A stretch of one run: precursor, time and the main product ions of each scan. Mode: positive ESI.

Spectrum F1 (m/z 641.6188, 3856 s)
**tall, over 25%** 605.4575 623.6772
**medium, 5 to 25%** 299.2709 312.2542 327.1485 341.0536 371.2797 388.1670 529.4283 563.3983

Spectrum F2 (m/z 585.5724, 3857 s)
**tall, over 25%** 567.5928 585.5748
**medium, 5 to 25%** 253.2258 341.1398 386.2218 468.2822 527.2952 568.5389
**short, up to 5%** 227.2320 475.4444

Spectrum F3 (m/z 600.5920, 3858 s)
**tall, over 25%** 163.1214 245.2124 247.2459 250.2973 263.2935 265.2682 301.2144 319.2368 320.2779 527.5040

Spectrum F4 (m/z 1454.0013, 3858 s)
**tall, over 25%** 771.2386 851.7328 865.6290 877.6248 879.6179 1084.9719 1209.3014 1418.3318 1435.0686 1436.4022

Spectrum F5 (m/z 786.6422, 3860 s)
**tall, over 25%** 184.1124 392.3056
**medium, 5 to 25%** 394.9869 420.2838 474.5476 503.2253 645.6962 727.7107 768.5090 771.4563

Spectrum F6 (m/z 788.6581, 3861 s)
**tall, over 25%** 184.0323 461.1405 462.2560
**medium, 5 to 25%** 463.3080 464.3168 505.1683 532.4506 548.3706 619.8833 771.0251

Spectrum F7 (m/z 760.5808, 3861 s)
**tall, over 25%** 184.0011
**medium, 5 to 25%** 496.3541

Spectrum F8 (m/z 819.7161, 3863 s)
**tall, over 25%** 183.9665 184.9842 709.3408
**medium, 5 to 25%** 186.0352 710.3925 721.6492 760.5414 801.7501
**short, up to 5%** 678.6696 759.6926

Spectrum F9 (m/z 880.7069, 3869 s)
**tall, over 25%** 184.0101 185.0822 821.7067
**medium, 5 to 25%** 186.0493 697.6365 711.8979 739.9425 798.5554 861.9059 862.7708

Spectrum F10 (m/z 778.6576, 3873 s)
**tall, over 25%** 184.0729
**medium, 5 to 25%** 185.0766 186.0773 654.6141

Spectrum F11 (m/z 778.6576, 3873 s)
**tall, over 25%** 183.9820 654.6472
**medium, 5 to 25%** 184.9644
**short, up to 5%** 186.0913 710.4130 735.5623

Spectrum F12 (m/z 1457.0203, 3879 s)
**tall, over 25%** 798.6936 838.2443 859.7917 869.5079 1344.2252 1413.9927 1439.2433
**medium, 5 to 25%** 515.4067 1103.7172 1359.4651

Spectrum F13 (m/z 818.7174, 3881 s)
**tall, over 25%** 184.0447
**medium, 5 to 25%** 185.0143 800.8530 818.7064
**short, up to 5%** 633.7607 677.7500 759.6774

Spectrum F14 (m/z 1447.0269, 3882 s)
**tall, over 25%** 843.5756 853.4324 854.4604 871.4552 872.5557 873.4880 1135.0361 1429.2954
**medium, 5 to 25%** 846.4492 1401.1705

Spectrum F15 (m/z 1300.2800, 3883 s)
**tall, over 25%** 502.4120 750.7373 848.2314 1154.1616 1268.3690 1282.0718 1284.8315
**medium, 5 to 25%** 875.8147 1022.5779 1243.7587

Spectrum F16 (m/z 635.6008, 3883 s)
**tall, over 25%** 264.2681 265.2716 266.2750
**medium, 5 to 25%** 253.2721 267.2786 268.2991 269.3033 283.2825 284.2856 617.6401

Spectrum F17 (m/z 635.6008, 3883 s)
**tall, over 25%** 617.6884
**medium, 5 to 25%** 264.1939 265.2205 266.2426 267.2797 393.3846 605.7576
**short, up to 5%** 618.5418

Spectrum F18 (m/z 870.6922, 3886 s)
**tall, over 25%** 184.0492 852.6246
**medium, 5 to 25%** 346.2648 492.4957 545.4072 546.4118 589.4213 615.7271 814.4720 843.4631

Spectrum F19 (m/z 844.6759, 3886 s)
**tall, over 25%** 184.0548 638.6626
**medium, 5 to 25%** 186.1506 264.2529 596.6992 633.6480 707.2811 819.7100 825.0199 827.3167

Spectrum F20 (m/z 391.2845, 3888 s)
**tall, over 25%** 294.2041
**medium, 5 to 25%** 135.0863 149.0471 310.3419 319.2722 347.0319 359.3853 373.3952
**short, up to 5%** 167.1598 175.1636

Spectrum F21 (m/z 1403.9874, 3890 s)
**tall, over 25%** 737.8833 869.2208 1236.0691 1257.2473 1337.7019 1341.1432 1385.3497 1386.8051 1398.9122 1400.3115

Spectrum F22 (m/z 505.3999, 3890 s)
**tall, over 25%** 434.4409 487.3482
**medium, 5 to 25%** 282.1048 477.4399

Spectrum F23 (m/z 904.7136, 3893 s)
**tall, over 25%** 184.0623 339.3145 564.4216 622.1966 721.9227 845.7418 861.6554 886.7955 888.1101 895.5522

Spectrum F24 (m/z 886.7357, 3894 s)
**tall, over 25%** 184.0966 508.7063 602.5015 604.3651 677.3723 827.8333 843.8766 854.1233 867.9445 869.7317

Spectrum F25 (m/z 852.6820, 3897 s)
**tall, over 25%** 183.9700 793.6946
**medium, 5 to 25%** 528.5685 729.5840
**short, up to 5%** 502.4996 645.6234 647.6274 782.7797 794.7216

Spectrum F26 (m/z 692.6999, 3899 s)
**tall, over 25%** 183.9386 353.3362 582.6888 630.8267 649.6532 650.4352 664.5540 672.3278 674.9547 690.2748

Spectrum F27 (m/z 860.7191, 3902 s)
**tall, over 25%** 474.3887 476.4672 817.7329 842.8243
**medium, 5 to 25%** 184.0082 412.3332 675.7405 719.8573 800.7157 831.8010

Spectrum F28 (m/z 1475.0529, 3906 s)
**tall, over 25%** 600.7823 601.5975 602.6094 849.4930 873.4373 874.5907 875.6040 876.5199 1193.0365 1472.2279

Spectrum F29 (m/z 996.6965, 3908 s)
**tall, over 25%** 307.1812 455.2660 653.3994 745.5480 842.0032 884.5623 939.6018 955.1014 966.6537 979.1628

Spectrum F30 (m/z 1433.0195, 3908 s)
**tall, over 25%** 843.5620 844.5372 1130.5641 1233.3190 1294.8879 1371.4443 1387.4755 1391.1455 1400.4531 1415.2181

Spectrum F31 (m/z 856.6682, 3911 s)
**tall, over 25%** 184.1224 715.7462 838.6218
**medium, 5 to 25%** 185.0349 599.8311 600.8782 658.6174 797.9742 813.7261 839.6360

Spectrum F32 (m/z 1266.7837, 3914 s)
**tall, over 25%** 775.8501 852.8625 1028.7020 1176.1421 1184.7747 1204.9460 1209.9498 1235.2823 1248.6804
**medium, 5 to 25%** 1124.1588

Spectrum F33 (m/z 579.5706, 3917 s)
**tall, over 25%** 453.2178 454.3809 549.4347 561.6590
**medium, 5 to 25%** 265.2247 278.2827 382.2753 456.3864 467.4551 562.4929

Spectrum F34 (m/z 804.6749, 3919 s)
**tall, over 25%** 184.0279
**medium, 5 to 25%** 185.0236 186.1077
**short, up to 5%** 621.6448

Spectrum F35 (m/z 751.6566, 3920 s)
**tall, over 25%** 184.0726 185.0765 653.4913
**medium, 5 to 25%** 186.0771 327.1747
**short, up to 5%** 95.0856 124.9995 141.0990 143.8796 598.5240

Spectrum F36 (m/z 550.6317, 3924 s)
**tall, over 25%** 495.2691
**medium, 5 to 25%** 239.2538
**short, up to 5%** 495.8694

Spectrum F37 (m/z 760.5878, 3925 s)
**tall, over 25%** 184.0006
**short, up to 5%** 551.2838 744.0764

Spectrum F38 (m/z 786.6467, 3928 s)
**tall, over 25%** 183.9787 768.7661
**medium, 5 to 25%** 364.4105 392.3673 489.3342 625.5134 688.6359 698.4386 758.3229 769.6780

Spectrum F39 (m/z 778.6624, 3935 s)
**tall, over 25%** 184.0277 184.9795 654.6661 778.6731
**medium, 5 to 25%** 186.0189 392.3947 760.6307
**short, up to 5%** 743.6818

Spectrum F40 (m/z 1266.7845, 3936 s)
**tall, over 25%** 935.1967 1212.8727 1250.8275
**medium, 5 to 25%** 760.4755 761.6133 854.8021 1017.2322 1062.8901 1211.5521 1260.2848

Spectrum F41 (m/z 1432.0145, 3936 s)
**tall, over 25%** 718.6282 831.7378 844.8195 849.6737 851.7181 853.9348 1186.3068 1358.2864 1372.5775 1414.8966

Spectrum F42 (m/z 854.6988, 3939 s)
**tall, over 25%** 183.9830
**medium, 5 to 25%** 713.7646 811.7137
**short, up to 5%** 794.8368 795.7909

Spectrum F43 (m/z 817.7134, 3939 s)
**tall, over 25%** 184.0044
**medium, 5 to 25%** 185.0356 799.8567

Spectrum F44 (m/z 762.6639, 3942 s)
**tall, over 25%** 184.0649 762.6682
**medium, 5 to 25%** 185.0959 354.2032 617.6050 719.0261 737.8568 744.5474
**short, up to 5%** 339.9372 456.4971

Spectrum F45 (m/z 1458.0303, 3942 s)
**tall, over 25%** 579.4584 853.6287 865.6337 875.6228 877.6719 879.4956 881.5961 1367.5234 1439.3118 1440.2902

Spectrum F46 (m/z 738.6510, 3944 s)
**tall, over 25%** 463.4210 537.6624 679.6693 680.6498 719.7369 720.8768
**medium, 5 to 25%** 481.4233 614.6624 620.0666 696.7983

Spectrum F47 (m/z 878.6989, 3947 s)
**tall, over 25%** 183.9904
**medium, 5 to 25%** 604.5790 737.7136 818.7083 819.7544 835.7617
**short, up to 5%** 592.5287 603.5640

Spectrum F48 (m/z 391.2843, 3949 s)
**tall, over 25%** 148.9904 279.3273 316.3100 373.2845
**medium, 5 to 25%** 153.0876 163.0741 166.9984 235.2753 317.2587 374.4012

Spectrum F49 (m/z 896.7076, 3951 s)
**tall, over 25%** 184.0325 615.4791 743.6466 838.8314 842.0474 853.8469 879.9229
**medium, 5 to 25%** 625.5135 878.6346 881.0776

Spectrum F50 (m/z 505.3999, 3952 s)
**tall, over 25%** 163.1682 215.2234 253.2003 351.3590 393.4765 487.5002 491.1434
**medium, 5 to 25%** 349.8067

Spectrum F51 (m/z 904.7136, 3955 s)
**tall, over 25%** 184.1318 580.5165 587.2706
**medium, 5 to 25%** 621.2148 721.3950 790.2234 830.8362 850.8823 886.1442 886.8109

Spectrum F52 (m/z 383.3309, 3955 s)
**tall, over 25%** 327.2229 366.3249
**medium, 5 to 25%** 109.1091 157.1754 158.1155 161.0486 229.1759 276.2756 298.2437 365.2586

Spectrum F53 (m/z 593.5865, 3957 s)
**tall, over 25%** 155.0512 169.1714 197.2486 281.2781 297.2682 309.2352 319.3134 337.2798 353.4099 575.5797

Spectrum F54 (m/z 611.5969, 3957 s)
**tall, over 25%** 283.3167 499.2205 531.3115 539.6293 588.1389
**medium, 5 to 25%** 200.2147 273.7901

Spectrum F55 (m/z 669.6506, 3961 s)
**tall, over 25%** 651.6595
**medium, 5 to 25%** 283.3162 284.2394 311.2443 312.3357 609.3294 633.6299 649.7623 652.6816
**short, up to 5%** 626.4713

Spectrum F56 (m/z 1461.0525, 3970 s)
**tall, over 25%** 858.0269 868.4478 871.5168 872.5222 875.4904 883.5216 889.5369 1217.9589 1400.4965 1442.3771

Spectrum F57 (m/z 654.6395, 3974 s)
**tall, over 25%** 636.6245 637.5911
**medium, 5 to 25%** 311.2198 370.3391 619.7099
**short, up to 5%** 398.3519 594.3732 626.5140

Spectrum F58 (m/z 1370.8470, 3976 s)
**tall, over 25%** 912.3591 1252.6823 1276.9628 1313.2902 1321.2278 1327.8665 1353.4901
**medium, 5 to 25%** 671.7405 837.9875 1120.8984

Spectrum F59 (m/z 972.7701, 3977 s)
**tall, over 25%** 383.3281 437.3450 439.3647 467.3672 796.7542 953.9567
**medium, 5 to 25%** 353.2459 609.7188 938.8855 955.7358

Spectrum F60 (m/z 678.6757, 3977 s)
**tall, over 25%** 660.7903 661.5731
**medium, 5 to 25%** 662.5612
**short, up to 5%** 184.0336

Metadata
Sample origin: Homo sapiens
MS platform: LTQ Orbitrap Velos
Treatment: pandemic H1N1 influenza virus (Cal04)
Strain: Calu-3
Time: 36 h
Extract: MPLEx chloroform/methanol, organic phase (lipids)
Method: lipidomics LC-MS/MS, positive mode, C18 column, LTQ Orbitrap Velos
Material: cultured lung cells, lipid extract
Study: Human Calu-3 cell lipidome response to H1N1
